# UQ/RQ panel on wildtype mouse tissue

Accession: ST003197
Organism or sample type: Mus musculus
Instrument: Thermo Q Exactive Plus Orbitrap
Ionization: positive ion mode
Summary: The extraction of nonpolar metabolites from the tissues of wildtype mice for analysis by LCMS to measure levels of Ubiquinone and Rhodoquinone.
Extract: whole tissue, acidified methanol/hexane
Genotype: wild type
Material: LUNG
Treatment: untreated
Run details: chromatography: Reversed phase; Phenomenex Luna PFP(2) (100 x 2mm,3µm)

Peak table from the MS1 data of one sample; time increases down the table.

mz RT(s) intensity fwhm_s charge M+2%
744.067 23 5.4e4 2 - -
637.405 23 4.8e4 2 3 -
652.082 23 3.9e4 2 - -
761.875 23 3.6e4 2 - -
623.229 23 3.5e4 2 2 -
788.096 23 3.2e4 2 - -
796.898 23 2.9e4 1 - -
666.753 23 2.7e4 2 - -
615.393 23 2.6e4 2 2 -
735.267 23 6.5e4 2 - -
708.846 23 6.1e4 2 - -
637.571 23 6.0e4 2 3 -
688.934 23 5.9e4 2 3 -
644.909 23 5.8e4 2 3 -
696.438 23 5.7e4 2 - -
691.432 23 4.9e4 2 - -
699.645 23 4.8e4 2 1 -
717.852 23 4.8e4 2 - -
710.946 23 4.2e4 1 2 -
726.659 23 4.0e4 2 - -
718.278 23 3.8e4 1 - -
682.031 23 3.7e4 1 1 -
761.472 23 3.3e4 2 - -
779.090 23 3.2e4 2 - -
726.055 23 3.2e4 2 - -
761.286 23 2.8e4 1 - -
787.894 23 2.7e4 2 - -
704.110 23 2.7e4 1 - -
753.273 23 2.5e4 2 - -
770.687 23 2.5e4 2 - -
699.843 23 6.4e4 2 - -
717.437 23 6.2e4 2 - -
752.675 23 4.7e4 2 - -
753.073 23 4.4e4 2 - -
655.819 23 4.3e4 2 - -
718.431 23 4.3e4 2 1 -
673.826 23 3.9e4 2 - -
690.843 23 3.7e4 2 - -
608.222 23 3.4e4 2 3 -
652.742 23 3.3e4 2 3 -
645.407 23 3.2e4 2 3 -
644.742 23 2.9e4 2 1 -
779.290 23 2.9e4 2 - -
630.078 23 2.6e4 2 - -
623.891 23 2.5e4 1 - -
743.666 23 2.4e4 2 - -
664.623 23 6.9e4 1 - -
673.425 23 6.6e4 2 - -
735.064 23 6.1e4 2 1 -
622.896 23 5.6e4 2 2 -
717.255 23 5.2e4 1 - -
638.215 23 4.5e4 2 - -
615.724 23 4.4e4 1 - -
615.561 23 4.4e4 2 - -
608.387 23 4.4e4 1 - -
673.231 23 3.9e4 2 - -
656.013 23 3.7e4 2 - -
630.068 23 3.7e4 1 1 -
659.418 23 3.6e4 2 - -
770.469 23 3.6e4 2 - -
665.017 23 3.5e4 2 - -
691.635 23 3.2e4 2 - -
708.447 23 3.2e4 2 1 -
726.860 23 3.0e4 2 - -
674.761 23 2.8e4 2 - -
682.835 23 2.6e4 1 - -
660.248 23 2.4e4 2 - -
705.443 23 2.4e4 2 - -
691.236 24 6.9e4 2 - -
700.040 24 6.9e4 2 - -
682.229 24 6.8e4 2 - -
673.626 24 5.4e4 2 - -
743.867 24 5.4e4 2 - -
682.629 24 5.0e4 2 - -
735.462 24 4.6e4 2 - -
638.402 24 4.6e4 2 - -
709.044 24 4.4e4 2 - -
647.008 24 4.1e4 2 - -
647.210 24 3.9e4 2 - -
726.444 24 3.6e4 2 1 -
770.284 24 3.3e4 2 - -
709.245 24 3.0e4 2 - -
600.883 24 2.9e4 2 3 -
718.038 24 2.7e4 2 - -
631.229 24 2.5e4 1 - -
690.837 24 5.9e4 2 1 -
700.241 24 5.4e4 2 - -
696.615 24 3.6e4 1 - -
655.624 24 3.4e4 2 - -
629.400 24 2.8e4 2 - -
638.606 24 2.6e4 1 - -
646.813 24 2.4e4 2 - -
664.822 24 5.4e4 2 - -
647.409 24 3.1e4 2 - -
656.211 24 2.7e4 2 - -
763.553 24 2.9e4 2 - -
638.004 24 2.5e4 1 - -
735.278 24 2.9e4 2 - -
738.952 25 3.1e4 4 - -
738.430 26 3.9e4 2 - -
